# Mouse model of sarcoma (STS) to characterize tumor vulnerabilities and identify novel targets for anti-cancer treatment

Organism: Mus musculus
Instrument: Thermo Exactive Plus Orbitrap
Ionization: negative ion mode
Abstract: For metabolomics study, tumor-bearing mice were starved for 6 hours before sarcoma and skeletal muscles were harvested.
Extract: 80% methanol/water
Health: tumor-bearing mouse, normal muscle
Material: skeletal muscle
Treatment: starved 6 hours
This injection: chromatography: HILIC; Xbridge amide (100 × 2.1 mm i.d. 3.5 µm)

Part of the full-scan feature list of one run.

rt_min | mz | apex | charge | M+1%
6.83 | 119.035 | 3.1e4 | - | -
6.83 | 202.072 | 3.1e4 | - | -
6.83 | 309.171 | 2.5e4 | - | -
6.83 | 199.010 | 2.1e4 | - | -
6.85 | 308.066 | 2.7e4 | - | -
6.85 | 724.531 | 2.1e4 | - | -
6.85 | 112.988 | 1.6e4 | - | -
6.85 | 325.185 | 1.0e4 | - | -
6.87 | 129.020 | 8.0e4 | - | -
6.87 | 198.075 | 5.4e4 | - | -
6.87 | 246.066 | 5.2e4 | - | -
6.87 | 248.057 | 3.5e4 | - | -
6.87 | 328.102 | 1.8e4 | - | -
6.87 | 125.900 | 1.6e4 | - | -
6.87 | 191.020 | 1.5e4 | - | -
6.87 | 267.091 | 1.4e4 | - | -
6.87 | 258.083 | 1.4e4 | - | -
6.87 | 187.060 | 1.3e4 | - | -
6.89 | 226.996 | 3.5e5 | 1 | 6
6.89 | 119.017 | 2.3e5 | - | -
6.89 | 174.017 | 1.8e5 | - | -
6.89 | 142.999 | 1.5e5 | - | -
6.89 | 161.046 | 8.4e4 | - | -
6.89 | 199.170 | 5.5e4 | - | -
6.89 | 128.072 | 5.5e4 | - | -
6.89 | 296.172 | 5.0e4 | - | -
6.89 | 208.986 | 5.0e4 | - | -
6.89 | 514.673 | 4.5e4 | - | -
6.89 | 230.088 | 4.3e4 | - | -
6.89 | 226.012 | 3.5e4 | - | -
6.89 | 115.040 | 2.5e4 | - | -
6.89 | 224.068 | 1.4e4 | - | -
6.89 | 228.205 | 1.4e4 | - | -
6.89 | 213.186 | 1.3e4 | - | -
6.89 | 125.929 | 1.2e4 | - | -
6.89 | 169.087 | 1.1e4 | - | -
6.89 | 274.104 | 6.1e3 | - | -
6.91 | 254.015 | 3.4e4 | - | -
6.91 | 513.665 | 2.5e4 | - | -
6.91 | 187.073 | 2.1e4 | - | -
6.91 | 325.132 | 1.5e4 | - | -
6.91 | 244.130 | 1.4e4 | - | -
6.91 | 301.052 | 1.4e4 | - | -
6.91 | 210.983 | 1.4e4 | - | -
6.91 | 310.151 | 1.3e4 | - | -
6.91 | 272.150 | 1.3e4 | - | -
6.91 | 845.616 | 1.2e4 | - | -
6.91 | 252.083 | 1.1e4 | - | -
6.91 | 386.213 | 1.0e4 | - | -
6.91 | 220.083 | 1.0e4 | - | -
6.91 | 282.252 | 9.9e3 | - | -
6.91 | 228.009 | 9.9e3 | - | -
6.91 | 187.098 | 9.5e3 | - | -
6.91 | 250.145 | 6.1e3 | - | -
6.94 | 171.103 | 2.0e4 | - | -
6.94 | 225.098 | 1.9e4 | - | -
6.94 | 211.082 | 1.5e4 | - | -
6.94 | 500.657 | 1.4e4 | - | -
6.94 | 109.052 | 1.1e4 | - | -
6.94 | 171.020 | 1.1e4 | - | -
6.94 | 158.912 | 1.1e4 | - | -
6.94 | 145.014 | 1.0e4 | - | -
6.94 | 370.081 | 7.4e3 | - | -
6.96 | 117.056 | 4.4e4 | - | -
6.96 | 131.071 | 2.6e4 | - | -
6.96 | 149.045 | 2.1e4 | - | -
6.96 | 339.147 | 1.9e4 | - | -
6.96 | 522.670 | 1.4e4 | - | -
6.96 | 283.079 | 1.2e4 | - | -
6.96 | 279.090 | 1.1e4 | - | -
6.96 | 123.057 | 1.1e4 | - | -
6.96 | 761.586 | 9.0e3 | - | -
6.96 | 144.103 | 8.1e3 | - | -
6.96 | 588.102 | 7.7e3 | - | -
6.96 | 309.101 | 7.2e3 | - | -
6.98 | 256.059 | 9.9e4 | 1 | 9
6.98 | 147.066 | 7.3e4 | - | -
6.98 | 201.053 | 7.0e4 | - | -
6.98 | 292.544 | 2.3e4 | - | -
6.98 | 203.051 | 2.2e4 | - | -
6.98 | 172.958 | 2.0e4 | - | -
6.98 | 176.984 | 1.8e4 | - | -
6.98 | 183.103 | 9.7e3 | - | -
6.98 | 245.079 | 9.7e3 | - | -
6.98 | 188.078 | 9.7e3 | - | -
6.98 | 334.187 | 9.3e3 | - | -
6.98 | 159.103 | 8.6e3 | - | -
6.98 | 173.082 | 8.1e3 | - | -
6.98 | 247.068 | 7.8e3 | - | -
6.98 | 805.584 | 7.7e3 | - | -
6.98 | 223.134 | 6.4e3 | - | -
6.98 | 315.069 | 6.0e3 | - | -
6.98 | 110.036 | 6.0e3 | - | -
7.00 | 225.055 | 3.0e4 | - | -
7.00 | 142.051 | 1.3e4 | - | -
7.00 | 126.031 | 1.2e4 | - | -
7.00 | 341.084 | 1.2e4 | - | -
7.00 | 111.045 | 9.9e3 | - | -
7.00 | 185.118 | 8.2e3 | - | -
7.00 | 134.894 | 7.5e3 | - | -
7.00 | 199.098 | 5.9e3 | - | -
7.02 | 586.097 | 1.5e5 | 1 | 21
7.02 | 182.049 | 2.4e4 | - | -
7.02 | 156.067 | 1.5e4 | - | -
7.02 | 196.994 | 8.4e3 | - | -
7.02 | 608.078 | 7.9e3 | - | -
7.02 | 353.194 | 6.6e3 | - | -
7.02 | 170.046 | 6.1e3 | - | -
7.02 | 155.108 | 6.1e3 | - | -
7.05 | 743.921 | 1.2e5 | 2 | 81
7.05 | 285.094 | 8.9e4 | - | -
7.05 | 773.934 | 6.0e4 | 2 | 53
7.05 | 713.911 | 5.9e4 | 2 | 90
7.05 | 181.029 | 5.5e4 | - | -
7.05 | 278.088 | 3.5e4 | - | -
7.05 | 150.042 | 3.3e4 | - | -
7.05 | 227.079 | 3.2e4 | - | -
7.05 | 353.126 | 3.2e4 | - | -
7.05 | 396.168 | 2.2e4 | - | -
7.05 | 201.015 | 1.8e4 | - | -
7.05 | 307.067 | 1.7e4 | - | -
7.05 | 798.976 | 1.7e4 | 2 | 80
7.05 | 163.061 | 1.5e4 | - | -
7.05 | 112.041 | 1.5e4 | - | -
7.05 | 309.077 | 1.4e4 | - | -
7.05 | 196.023 | 1.3e4 | - | -
7.05 | 820.572 | 1.3e4 | 1 | 56
7.05 | 173.057 | 1.2e4 | - | -
7.05 | 301.121 | 1.0e4 | - | -
7.05 | 451.042 | 9.6e3 | - | -
7.05 | 113.055 | 9.1e3 | - | -
7.05 | 146.082 | 8.4e3 | - | -
7.05 | 174.035 | 8.1e3 | - | -
7.05 | 155.071 | 6.9e3 | - | -
7.05 | 196.073 | 6.7e3 | - | -
7.07 | 215.033 | 2.1e5 | 1 | 8
7.07 | 217.119 | 5.9e4 | - | -
7.07 | 155.010 | 4.8e4 | - | -
7.07 | 125.001 | 4.4e4 | - | -
7.07 | 131.035 | 4.0e4 | - | -
7.07 | 410.148 | 3.4e4 | - | -
7.07 | 219.077 | 2.9e4 | - | -
7.07 | 235.072 | 2.2e4 | - | -
7.07 | 304.061 | 1.8e4 | - | -
7.07 | 145.098 | 1.8e4 | - | -
7.07 | 176.045 | 1.6e4 | - | -
7.07 | 328.125 | 1.5e4 | - | -
7.07 | 346.056 | 1.5e4 | - | -
7.07 | 194.069 | 1.3e4 | - | -
7.07 | 159.066 | 1.3e4 | - | -
7.07 | 184.048 | 1.2e4 | - | -
7.07 | 241.094 | 1.2e4 | - | -
7.07 | 174.033 | 1.2e4 | - | -
7.07 | 174.049 | 1.1e4 | - | -
7.07 | 177.040 | 1.1e4 | - | -
7.07 | 130.993 | 1.1e4 | - | -
7.07 | 206.003 | 1.1e4 | - | -
7.07 | 256.996 | 1.0e4 | - | -
7.07 | 154.947 | 9.4e3 | - | -
7.07 | 132.030 | 7.5e3 | - | -
7.07 | 138.056 | 7.0e3 | - | -
7.07 | 174.047 | 6.9e3 | - | -
7.09 | 371.150 | 1.7e5 | 1 | 15
7.09 | 168.034 | 8.4e4 | - | -
7.09 | 202.987 | 7.6e4 | - | -
7.09 | 121.030 | 6.5e4 | - | -
7.09 | 166.984 | 5.7e4 | - | -
7.09 | 114.020 | 2.8e4 | - | -
7.09 | 193.036 | 2.4e4 | - | -
7.09 | 347.040 | 2.3e4 | - | -
7.09 | 155.002 | 1.9e4 | - | -
7.09 | 357.110 | 1.4e4 | - | -
7.09 | 160.977 | 1.4e4 | - | -
7.09 | 296.099 | 1.4e4 | - | -
7.09 | 189.008 | 1.3e4 | - | -
7.09 | 174.056 | 1.2e4 | - | -
7.09 | 247.166 | 1.1e4 | - | -
7.09 | 166.044 | 8.4e3 | - | -
7.09 | 146.046 | 7.1e3 | - | -
7.09 | 241.018 | 7.0e3 | - | -
7.09 | 219.099 | 6.7e3 | - | -
7.11 | 328.108 | 2.8e5 | 1 | 13
7.11 | 176.093 | 2.5e5 | 1 | 7
7.11 | 156.991 | 1.2e5 | - | -
7.11 | 230.047 | 1.1e5 | 1 | 7
7.11 | 187.109 | 7.9e4 | - | -
7.11 | 139.051 | 7.8e4 | - | -
7.11 | 114.936 | 5.1e4 | - | -
7.11 | 306.033 | 4.5e4 | - | -
7.11 | 102.056 | 3.1e4 | - | -
7.11 | 188.036 | 2.6e4 | - | -
7.11 | 324.073 | 2.3e4 | - | -
7.11 | 319.077 | 2.1e4 | - | -
7.11 | 149.043 | 1.9e4 | - | -
7.11 | 157.036 | 1.9e4 | - | -
7.11 | 369.134 | 1.9e4 | - | -
7.11 | 265.123 | 1.9e4 | - | -
7.11 | 238.990 | 1.7e4 | - | -
7.11 | 264.023 | 1.7e4 | - | -
7.11 | 201.018 | 1.7e4 | - | -
7.11 | 143.021 | 1.6e4 | - | -
7.11 | 195.045 | 1.6e4 | - | -
7.11 | 120.016 | 1.4e4 | - | -
7.11 | 171.007 | 1.4e4 | - | -
7.11 | 173.093 | 1.4e4 | - | -
7.11 | 246.021 | 1.1e4 | - | -
7.11 | 116.007 | 1.1e4 | - | -
7.11 | 155.083 | 1.1e4 | - | -
7.11 | 125.025 | 1.0e4 | - | -
7.11 | 155.046 | 9.6e3 | - | -
7.11 | 123.020 | 9.4e3 | - | -
7.11 | 100.041 | 9.1e3 | - | -
7.11 | 149.041 | 8.2e3 | - | -
7.11 | 223.020 | 7.9e3 | - | -
7.11 | 213.124 | 7.7e3 | - | -
7.11 | 172.098 | 6.5e3 | - | -
7.11 | 224.993 | 6.2e3 | - | -
7.13 | 174.993 | 3.2e5 | 1 | 4
7.13 | 159.015 | 1.9e5 | 1 | 13
7.13 | 236.992 | 1.0e5 | - | -
7.13 | 290.088 | 7.5e4 | - | -
7.13 | 142.020 | 6.9e4 | - | -
7.13 | 290.056 | 5.3e4 | 1 | 18
7.13 | 113.025 | 4.3e4 | - | -
7.13 | 221.093 | 4.0e4 | - | -
7.13 | 283.029 | 4.0e4 | 1 | 14
7.13 | 252.066 | 3.4e4 | - | -
7.13 | 299.007 | 3.2e4 | - | -
7.13 | 145.051 | 2.8e4 | - | -
7.13 | 143.035 | 2.6e4 | - | -
7.13 | 241.012 | 2.0e4 | - | -
7.13 | 158.127 | 2.0e4 | - | -
7.13 | 236.078 | 1.9e4 | - | -
7.13 | 237.993 | 1.6e4 | - | -
7.13 | 150.002 | 1.6e4 | - | -
7.13 | 248.045 | 1.3e4 | - | -
7.13 | 194.982 | 1.2e4 | - | -
7.13 | 196.054 | 1.1e4 | - | -
7.13 | 343.038 | 1.1e4 | - | -
7.13 | 117.004 | 1.1e4 | - | -
7.13 | 215.005 | 1.0e4 | - | -
7.13 | 209.067 | 9.5e3 | - | -
7.13 | 193.100 | 9.5e3 | - | -
7.13 | 192.959 | 9.0e3 | - | -
7.13 | 141.092 | 8.5e3 | - | -
7.13 | 227.005 | 8.4e3 | - | -
7.13 | 317.005 | 7.9e3 | - | -
7.13 | 154.062 | 7.9e3 | - | -
7.13 | 144.999 | 7.5e3 | - | -
7.13 | 121.041 | 6.1e3 | - | -
7.15 | 220.996 | 7.3e4 | - | -
7.15 | 187.010 | 6.8e4 | 1 | 16
7.15 | 232.975 | 5.9e4 | - | -
7.15 | 116.035 | 5.3e4 | - | -
7.15 | 253.093 | 4.7e4 | - | -
7.15 | 335.050 | 3.7e4 | - | -
7.15 | 320.093 | 3.6e4 | - | -
7.15 | 168.018 | 2.9e4 | - | -
7.15 | 251.104 | 2.8e4 | - | -
7.15 | 132.982 | 2.6e4 | - | -
7.15 | 359.015 | 1.8e4 | - | -
7.15 | 253.218 | 1.4e4 | - | -
7.15 | 117.075 | 7.1e3 | - | -
7.17 | 361.093 | 3.1e5 | - | -
7.17 | 211.001 | 9.3e4 | - | -
7.17 | 290.020 | 9.2e4 | - | -
7.17 | 165.005 | 8.9e4 | - | -
7.17 | 106.979 | 7.5e4 | - | -
7.17 | 378.108 | 2.8e4 | - | -
7.17 | 313.114 | 2.3e4 | - | -
7.17 | 210.960 | 1.8e4 | - | -
7.17 | 227.067 | 1.8e4 | - | -
7.17 | 247.014 | 1.7e4 | - | -
7.17 | 165.019 | 1.6e4 | - | -
7.19 | 267.020 | 9.7e4 | - | -
7.21 | 305.045 | 1.9e5 | - | -
7.21 | 333.010 | 9.8e4 | - | -
7.23 | 416.059 | 1.8e5 | - | -
7.23 | 541.072 | 1.7e5 | - | -
7.23 | 398.003 | 1.6e5 | - | -
7.23 | 397.008 | 1.3e5 | - | -
7.23 | 413.980 | 6.2e4 | - | -
7.25 | 628.061 | 3.3e5 | - | -
7.25 | 124.765 | 1.4e5 | - | -
7.25 | 108.977 | 1.4e5 | - | -
7.25 | 204.971 | 5.4e4 | - | -
7.27 | 128.002 | 1.5e5 | - | -
7.27 | 493.017 | 7.3e4 | - | -
7.29 | 771.064 | 3.0e5 | - | -
7.29 | 787.035 | 1.6e5 | - | -
7.29 | 896.080 | 1.6e5 | - | -
7.29 | 253.014 | 1.4e5 | - | -
7.29 | 396.019 | 8.9e4 | - | -
7.29 | 662.017 | 6.4e4 | - | -
7.31 | 157.123 | 2.3e5 | - | -
7.31 | 646.050 | 1.5e5 | - | -
7.31 | 523.029 | 9.2e4 | - | -
7.33 | 536.999 | 1.9e5 | - | -
7.33 | 146.082 | 1.8e5 | - | -
7.33 | 415.103 | 8.2e4 | - | -
7.33 | 348.987 | 5.0e4 | - | -
7.35 | 206.010 | 3.3e5 | - | -
7.35 | 702.171 | 1.1e5 | - | -
7.35 | 288.975 | 6.2e4 | - | -
7.35 | 131.091 | 4.5e4 | - | -
7.37 | 258.083 | 6.0e4 | - | -
7.37 | 263.068 | 5.6e4 | - | -
7.37 | 105.019 | 5.1e4 | - | -
7.37 | 283.993 | 4.2e4 | - | -
7.37 | 224.008 | 4.0e4 | - | -
7.37 | 163.040 | 2.8e4 | - | -
7.39 | 139.051 | 1.7e5 | - | -
7.39 | 290.088 | 1.2e5 | - | -
7.39 | 818.596 | 1.2e5 | 1 | 52
7.39 | 251.104 | 9.7e4 | - | -
7.39 | 274.061 | 7.1e4 | - | -
7.39 | 198.075 | 6.4e4 | - | -
7.39 | 261.053 | 6.3e4 | - | -
7.39 | 117.055 | 6.0e4 | - | -
7.39 | 327.123 | 5.4e4 | - | -
7.39 | 256.236 | 4.8e4 | - | -
7.39 | 892.612 | 4.8e4 | 1 | 57
7.39 | 221.984 | 4.4e4 | - | -
7.39 | 790.543 | 3.1e4 | 1 | 41
7.39 | 240.000 | 2.7e4 | - | -
7.39 | 182.013 | 2.7e4 | - | -
7.39 | 792.581 | 2.6e4 | - | -
7.39 | 309.040 | 2.6e4 | - | -
7.39 | 201.015 | 2.4e4 | - | -
7.39 | 210.959 | 2.0e4 | - | -
7.41 | 128.072 | 3.0e5 | - | -
7.41 | 296.135 | 1.8e5 | 1 | 13
7.41 | 158.119 | 1.4e5 | - | -
7.41 | 272.045 | 1.4e5 | - | -
7.41 | 196.059 | 1.1e5 | - | -
7.41 | 256.068 | 1.1e5 | - | -
7.41 | 202.108 | 1.0e5 | - | -
7.41 | 363.108 | 1.0e5 | - | -
7.41 | 262.130 | 1.0e5 | - | -
7.41 | 360.131 | 6.8e4 | 1 | 22
7.41 | 203.030 | 6.8e4 | - | -
7.41 | 218.140 | 6.2e4 | - | -
7.41 | 507.187 | 5.8e4 | - | -
7.41 | 299.007 | 4.6e4 | - | -
7.41 | 281.249 | 4.1e4 | - | -
7.41 | 232.975 | 4.0e4 | - | -
7.41 | 238.093 | 3.5e4 | - | -
7.41 | 115.053 | 3.3e4 | - | -
7.41 | 267.102 | 3.2e4 | - | -
7.41 | 158.127 | 2.7e4 | - | -
7.41 | 164.072 | 2.4e4 | - | -
7.41 | 474.119 | 2.3e4 | - | -
7.41 | 126.056 | 2.2e4 | - | -
7.41 | 101.061 | 2.0e4 | - | -
7.41 | 201.034 | 1.9e4 | - | -
7.41 | 265.058 | 1.9e4 | - | -
7.41 | 265.075 | 1.7e4 | - | -
7.41 | 816.579 | 1.7e4 | - | -
7.41 | 244.067 | 1.3e4 | - | -
7.41 | 386.062 | 1.2e4 | - | -
7.43 | 131.035 | 2.8e5 | - | -
7.43 | 306.087 | 1.5e5 | - | -
7.43 | 442.193 | 1.4e5 | 1 | 21
7.43 | 236.992 | 6.8e4 | - | -
7.43 | 302.055 | 5.1e4 | - | -
7.43 | 204.026 | 3.5e4 | - | -
7.43 | 157.036 | 2.9e4 | - | -
7.43 | 258.146 | 2.5e4 | - | -
7.43 | 172.142 | 2.4e4 | - | -
7.43 | 165.019 | 2.4e4 | - | -
7.43 | 143.071 | 2.1e4 | - | -
7.43 | 217.036 | 2.0e4 | - | -
7.43 | 234.158 | 1.9e4 | - | -
7.43 | 357.110 | 1.9e4 | - | -
7.43 | 310.151 | 1.7e4 | - | -
7.43 | 157.087 | 1.7e4 | - | -
7.43 | 227.067 | 1.6e4 | - | -
7.43 | 270.065 | 1.5e4 | - | -
7.43 | 213.186 | 1.2e4 | - | -
7.43 | 220.179 | 1.1e4 | - | -
7.43 | 209.067 | 6.6e3 | - | -
7.43 | 212.068 | 6.0e3 | - | -
7.45 | 195.045 | 1.7e5 | - | -
7.45 | 217.048 | 1.3e5 | - | -
7.45 | 295.067 | 9.7e4 | - | -
7.45 | 369.121 | 9.1e4 | - | -
7.45 | 187.010 | 7.3e4 | - | -
7.45 | 269.088 | 6.3e4 | - | -
7.45 | 219.046 | 5.1e4 | - | -
7.45 | 126.905 | 4.8e4 | - | -
7.45 | 340.068 | 2.5e4 | - | -
7.45 | 325.144 | 1.8e4 | - | -
7.45 | 374.993 | 1.8e4 | - | -
7.45 | 273.146 | 1.6e4 | - | -
7.45 | 189.008 | 1.5e4 | - | -
7.45 | 343.038 | 1.4e4 | - | -
7.45 | 197.055 | 1.3e4 | - | -
7.45 | 288.157 | 9.8e3 | - | -
7.47 | 213.125 | 3.1e5 | 1 | 10
7.47 | 242.052 | 1.0e5 | - | -
